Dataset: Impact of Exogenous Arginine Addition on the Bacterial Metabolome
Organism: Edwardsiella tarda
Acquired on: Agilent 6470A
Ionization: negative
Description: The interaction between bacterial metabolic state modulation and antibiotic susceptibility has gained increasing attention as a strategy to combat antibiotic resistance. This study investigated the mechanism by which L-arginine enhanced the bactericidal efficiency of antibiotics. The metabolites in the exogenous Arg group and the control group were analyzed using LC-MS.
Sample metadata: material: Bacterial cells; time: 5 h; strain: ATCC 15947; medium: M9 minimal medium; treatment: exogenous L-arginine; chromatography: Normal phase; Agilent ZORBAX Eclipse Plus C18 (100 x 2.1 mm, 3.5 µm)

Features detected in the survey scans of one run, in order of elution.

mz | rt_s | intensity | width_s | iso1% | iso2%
636.315 | 572 | 1.0e6 | 11 | - | -
271.228 | 572 | 3.9e5 | 5 | - | -
295.188 | 572 | 6.3e5 | 5 | - | -
129.974 | 574 | 2.4e6 | 79 | - | -
422.256 | 574 | 7.1e5 | 4 | - | -
281.248 | 574 | 1.5e6 | 5 | 21 | -
614.269 | 574 | 8.4e5 | 5 | 28 | -
119.573 | 574 | 7.8e5 | 5 | - | -
130.948 | 574 | 5.2e5 | 12 | - | -
682.256 | 574 | 5.0e5 | 5 | - | -
112.963 | 575 | 7.3e5 | 10 | - | -
409.236 | 576 | 1.9e6 | 7 | 19 | -
631.248 | 576 | 4.6e5 | 7 | - | -
116.932 | 576 | 3.2e5 | 18 | - | -
123.818 | 577 | 1.0e6 | 7 | - | -
453.200 | 577 | 7.6e5 | 12 | - | -
389.209 | 577 | 4.8e5 | 7 | - | -
123.821 | 577 | 4.0e5 | 7 | - | -
676.287 | 577 | 3.5e5 | 7 | - | -
478.256 | 577 | 3.5e5 | 7 | - | -
496.295 | 577 | 4.8e5 | 2 | - | -
495.064 | 577 | 4.3e5 | 4 | - | -
115.914 | 578 | 3.3e5 | 7 | - | -
130.937 | 578 | 3.4e5 | 10 | - | -
535.520 | 579 | 5.3e5 | 22 | 40 | -
495.231 | 579 | 3.3e5 | 3 | - | -
667.473 | 580 | 1.9e6 | 21 | 46 | 14
578.310 | 580 | 1.9e6 | 7 | 33 | -
647.216 | 580 | 1.5e6 | 9 | 31 | -
571.497 | 580 | 1.4e6 | 22 | - | -
152.995 | 580 | 1.2e6 | 8 | - | -
616.287 | 580 | 4.9e5 | 9 | 28 | -
572.299 | 580 | 4.6e5 | 28 | 32 | -
598.516 | 580 | 3.2e5 | 23 | - | -
573.494 | 581 | 4.2e5 | 24 | 44 | -
449.311 | 582 | 3.3e5 | 5 | - | -
576.294 | 583 | 9.3e5 | 10 | 33 | -
375.275 | 583 | 1.6e6 | 4 | 23 | -
608.320 | 583 | 8.5e5 | 9 | 36 | -
572.500 | 583 | 4.9e5 | 22 | - | -
